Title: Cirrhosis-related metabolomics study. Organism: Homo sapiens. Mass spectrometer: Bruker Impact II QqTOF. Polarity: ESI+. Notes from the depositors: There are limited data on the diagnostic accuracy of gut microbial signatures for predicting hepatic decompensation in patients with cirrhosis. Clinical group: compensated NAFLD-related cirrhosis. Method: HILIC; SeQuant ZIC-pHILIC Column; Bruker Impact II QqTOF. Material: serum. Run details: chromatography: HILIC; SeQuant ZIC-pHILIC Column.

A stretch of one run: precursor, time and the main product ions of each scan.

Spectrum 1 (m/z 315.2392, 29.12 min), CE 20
91.0542:100

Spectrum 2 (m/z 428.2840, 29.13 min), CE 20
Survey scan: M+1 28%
119.0839:21 | 155.0097:47 | 313.2739:100 | 314.2732:19 | 393.2398:76 | 394.2448:23

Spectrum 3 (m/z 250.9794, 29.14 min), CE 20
223.9758:67 | 241.9870:100

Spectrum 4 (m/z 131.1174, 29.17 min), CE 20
73.0649:100 | 86.0957:48

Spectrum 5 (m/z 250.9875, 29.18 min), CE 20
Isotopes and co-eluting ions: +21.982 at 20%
196.9647:45 | 223.9751:100 | 241.9847:77 | 250.9884:52

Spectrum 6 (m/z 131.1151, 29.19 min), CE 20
73.0645:100 | 86.0973:45

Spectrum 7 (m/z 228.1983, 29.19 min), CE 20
81.0694:56 | 95.0857:77 | 109.1013:100

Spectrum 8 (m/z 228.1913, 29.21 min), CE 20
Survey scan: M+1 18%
67.0540:67 | 69.0693:47 | 81.0698:61 | 95.0853:82 | 109.1007:100

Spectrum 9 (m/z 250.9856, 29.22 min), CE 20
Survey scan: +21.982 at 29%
196.9648:85 | 223.9758:100 | 241.9859:83 | 250.9887:60

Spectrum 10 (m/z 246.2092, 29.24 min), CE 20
246.2072:100

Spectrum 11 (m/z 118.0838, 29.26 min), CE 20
118.0863:100

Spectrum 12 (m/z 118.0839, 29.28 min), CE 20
72.0801:100

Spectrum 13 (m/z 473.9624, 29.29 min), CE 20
473.9606:100

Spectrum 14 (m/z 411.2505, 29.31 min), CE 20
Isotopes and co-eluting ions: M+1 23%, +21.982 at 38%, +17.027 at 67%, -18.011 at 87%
155.0098:100

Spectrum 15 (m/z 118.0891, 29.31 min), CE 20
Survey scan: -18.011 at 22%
72.0801:100

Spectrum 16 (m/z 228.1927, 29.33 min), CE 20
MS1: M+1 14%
67.0536:69 | 95.0854:100 | 109.1010:71

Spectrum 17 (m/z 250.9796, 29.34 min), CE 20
196.9645:49 | 223.9754:100 | 241.9853:70

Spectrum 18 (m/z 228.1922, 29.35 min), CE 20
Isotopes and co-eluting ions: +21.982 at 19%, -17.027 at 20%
81.0696:45 | 95.0856:100

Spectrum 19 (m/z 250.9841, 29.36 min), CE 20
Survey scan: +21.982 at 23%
196.9638:62 | 223.9754:100 | 241.9858:62 | 250.9877:73

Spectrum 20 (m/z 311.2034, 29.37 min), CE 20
91.0545:76 | 311.1996:100

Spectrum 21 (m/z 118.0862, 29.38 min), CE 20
72.0807:100

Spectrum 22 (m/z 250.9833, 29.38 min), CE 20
196.9643:53 | 223.9754:100 | 241.9871:65 | 250.9867:38

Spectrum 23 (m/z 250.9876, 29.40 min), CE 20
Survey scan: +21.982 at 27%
196.9652:48 | 223.9764:96 | 241.9864:100 | 250.9890:51

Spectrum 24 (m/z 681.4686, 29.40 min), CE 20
607.3944:31 | 663.4554:100 | 664.4578:80

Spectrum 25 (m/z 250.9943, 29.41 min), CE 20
196.9637:59 | 223.9751:84 | 241.9876:100

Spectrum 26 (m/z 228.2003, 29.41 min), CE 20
67.0532:38 | 69.0704:40 | 81.0699:50 | 95.0855:100 | 109.1012:77

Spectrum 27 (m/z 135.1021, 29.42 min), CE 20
73.0653:100

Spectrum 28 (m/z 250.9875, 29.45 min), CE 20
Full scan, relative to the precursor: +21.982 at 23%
196.9650:64 | 223.9757:69 | 241.9878:100

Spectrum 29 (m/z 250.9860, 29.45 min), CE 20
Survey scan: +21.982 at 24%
196.9659:43 | 223.9758:100 | 241.9866:84

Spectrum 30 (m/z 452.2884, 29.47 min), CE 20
155.0088:65 | 263.2384:52 | 337.2763:100 | 339.2882:69 | 417.2407:32 | 419.2571:39

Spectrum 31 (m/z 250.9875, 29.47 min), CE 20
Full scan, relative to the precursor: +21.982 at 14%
196.9639:52 | 223.9749:100 | 241.9877:87 | 250.9862:45

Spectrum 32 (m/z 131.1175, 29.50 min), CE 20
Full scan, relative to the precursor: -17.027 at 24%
73.0648:100 | 86.0958:84

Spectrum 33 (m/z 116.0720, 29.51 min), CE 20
72.0812:100

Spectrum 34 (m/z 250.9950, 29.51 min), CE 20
196.9650:57 | 223.9755:82 | 241.9869:100

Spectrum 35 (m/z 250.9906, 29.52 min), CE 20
196.9654:66 | 223.9751:100 | 241.9857:74 | 250.9879:84

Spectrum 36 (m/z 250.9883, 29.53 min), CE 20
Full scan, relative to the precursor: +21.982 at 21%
196.9646:50 | 223.9752:68 | 241.9876:100 | 250.9879:33

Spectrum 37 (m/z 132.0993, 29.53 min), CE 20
73.0650:100

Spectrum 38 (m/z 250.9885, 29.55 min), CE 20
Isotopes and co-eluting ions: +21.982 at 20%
196.9643:60 | 223.9760:100 | 241.9864:92 | 250.9890:50

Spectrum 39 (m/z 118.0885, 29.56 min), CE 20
72.0807:100

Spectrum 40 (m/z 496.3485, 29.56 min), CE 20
104.1071:43 | 184.0728:50 | 496.3412:100

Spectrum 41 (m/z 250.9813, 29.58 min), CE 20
196.9644:83 | 223.9757:100 | 241.9872:81

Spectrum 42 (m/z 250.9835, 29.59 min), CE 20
196.9645:60 | 223.9744:100 | 241.9867:92 | 250.9852:46

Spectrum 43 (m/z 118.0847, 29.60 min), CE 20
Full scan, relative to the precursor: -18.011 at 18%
72.0811:100

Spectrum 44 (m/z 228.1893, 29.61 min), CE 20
67.0535:34 | 95.0857:100 | 109.1012:43

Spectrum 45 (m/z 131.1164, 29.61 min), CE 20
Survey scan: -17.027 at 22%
73.0648:100 | 86.0954:43

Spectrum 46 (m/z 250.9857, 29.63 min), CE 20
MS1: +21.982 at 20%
196.9651:67 | 223.9752:68 | 241.9866:100 | 250.9882:37

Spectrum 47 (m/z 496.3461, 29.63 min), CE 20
184.0717:77 | 496.3405:100

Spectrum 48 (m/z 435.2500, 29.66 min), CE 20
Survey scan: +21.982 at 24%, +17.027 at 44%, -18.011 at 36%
119.0849:100

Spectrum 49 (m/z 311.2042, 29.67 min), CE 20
91.0538:100

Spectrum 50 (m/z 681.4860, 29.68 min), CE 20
607.3905:24 | 663.4534:100 | 664.4575:58

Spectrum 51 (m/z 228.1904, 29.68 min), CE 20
67.0545:41 | 81.0702:57 | 95.0854:100 | 109.1014:37

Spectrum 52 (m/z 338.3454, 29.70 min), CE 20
338.3407:100

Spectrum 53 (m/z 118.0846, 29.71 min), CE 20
72.0807:100

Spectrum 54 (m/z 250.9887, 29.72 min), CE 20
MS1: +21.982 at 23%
196.9651:50 | 223.9762:100 | 241.9864:72 | 250.9861:34

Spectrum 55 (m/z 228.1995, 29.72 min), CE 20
67.0541:57 | 81.0699:40 | 83.0851:50 | 95.0861:100 | 109.1012:47

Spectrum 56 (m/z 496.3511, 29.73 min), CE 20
104.1075:100 | 184.0709:97

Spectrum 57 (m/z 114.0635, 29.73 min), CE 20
114.0661:100

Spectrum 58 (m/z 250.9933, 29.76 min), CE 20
196.9642:44 | 223.9752:100 | 241.9870:88

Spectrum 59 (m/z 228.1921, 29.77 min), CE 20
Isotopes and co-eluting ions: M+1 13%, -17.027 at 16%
67.0536:61 | 69.0694:57 | 81.0698:58 | 95.0857:100 | 109.1015:88

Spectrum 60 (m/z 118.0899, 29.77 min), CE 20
72.0809:100

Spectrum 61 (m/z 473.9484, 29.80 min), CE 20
473.9566:100

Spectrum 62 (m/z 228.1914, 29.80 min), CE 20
95.0857:100 | 109.1023:56

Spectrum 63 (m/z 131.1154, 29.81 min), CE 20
73.0653:100 | 86.0958:54

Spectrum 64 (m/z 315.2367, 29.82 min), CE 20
91.0544:100

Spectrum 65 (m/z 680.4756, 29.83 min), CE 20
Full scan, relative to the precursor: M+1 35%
433.2325:14 | 607.3924:18 | 663.4556:100 | 664.4578:46 | 665.4665:15

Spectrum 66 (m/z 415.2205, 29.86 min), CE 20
119.0854:100

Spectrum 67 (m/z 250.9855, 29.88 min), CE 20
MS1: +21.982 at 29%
196.9644:48 | 223.9755:99 | 241.9874:100 | 250.9872:39

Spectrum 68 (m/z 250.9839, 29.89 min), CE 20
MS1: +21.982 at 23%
196.9642:60 | 223.9764:100 | 241.9859:84 | 250.9869:44

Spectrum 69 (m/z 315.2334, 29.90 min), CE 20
91.0543:100 | 315.2331:52

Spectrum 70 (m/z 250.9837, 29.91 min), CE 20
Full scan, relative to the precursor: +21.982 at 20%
196.9652:39 | 223.9760:100 | 241.9875:84 | 250.9871:50

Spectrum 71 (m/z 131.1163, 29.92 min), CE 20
73.0646:100 | 86.0974:50

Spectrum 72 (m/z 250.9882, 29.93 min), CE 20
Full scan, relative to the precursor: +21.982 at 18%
196.9643:61 | 223.9757:100 | 241.9861:85 | 250.9864:69

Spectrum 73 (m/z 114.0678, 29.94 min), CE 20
114.0652:100

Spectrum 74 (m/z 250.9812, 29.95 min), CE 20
196.9645:37 | 223.9754:81 | 241.9859:100

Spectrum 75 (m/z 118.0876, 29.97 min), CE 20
72.0802:100

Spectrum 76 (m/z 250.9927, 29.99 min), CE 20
196.9643:74 | 223.9758:100 | 241.9885:100

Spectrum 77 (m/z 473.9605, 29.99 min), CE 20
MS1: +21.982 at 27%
473.9593:100

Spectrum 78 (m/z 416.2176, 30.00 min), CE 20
119.0854:100

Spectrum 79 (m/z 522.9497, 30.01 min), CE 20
272.9675:100

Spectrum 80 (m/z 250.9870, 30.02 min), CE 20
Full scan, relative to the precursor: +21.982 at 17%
196.9644:58 | 223.9756:100 | 241.9863:72 | 250.9862:43

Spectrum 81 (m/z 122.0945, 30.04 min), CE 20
122.0955:100

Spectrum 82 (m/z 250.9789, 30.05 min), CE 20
196.9642:51 | 223.9760:100 | 241.9868:87

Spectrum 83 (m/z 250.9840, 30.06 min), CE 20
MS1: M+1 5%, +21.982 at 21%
196.9658:34 | 223.9758:94 | 241.9858:100 | 250.9861:53

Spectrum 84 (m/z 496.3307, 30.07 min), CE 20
104.1072:67 | 184.0718:100

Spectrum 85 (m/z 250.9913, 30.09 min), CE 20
196.9642:69 | 223.9749:100 | 241.9868:81 | 250.9879:38

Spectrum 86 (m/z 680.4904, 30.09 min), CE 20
607.3879:20 | 663.4548:100 | 664.4599:59 | 665.4628:17

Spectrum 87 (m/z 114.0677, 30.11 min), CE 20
114.0664:100

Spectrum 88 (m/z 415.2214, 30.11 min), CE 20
119.0850:100

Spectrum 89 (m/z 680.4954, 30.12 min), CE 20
607.3868:18 | 663.4542:100 | 664.4593:45

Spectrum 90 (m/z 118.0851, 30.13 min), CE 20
72.0804:100

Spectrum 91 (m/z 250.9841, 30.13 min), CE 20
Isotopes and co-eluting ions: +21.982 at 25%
196.9633:78 | 223.9755:100 | 241.9875:91 | 250.9873:76
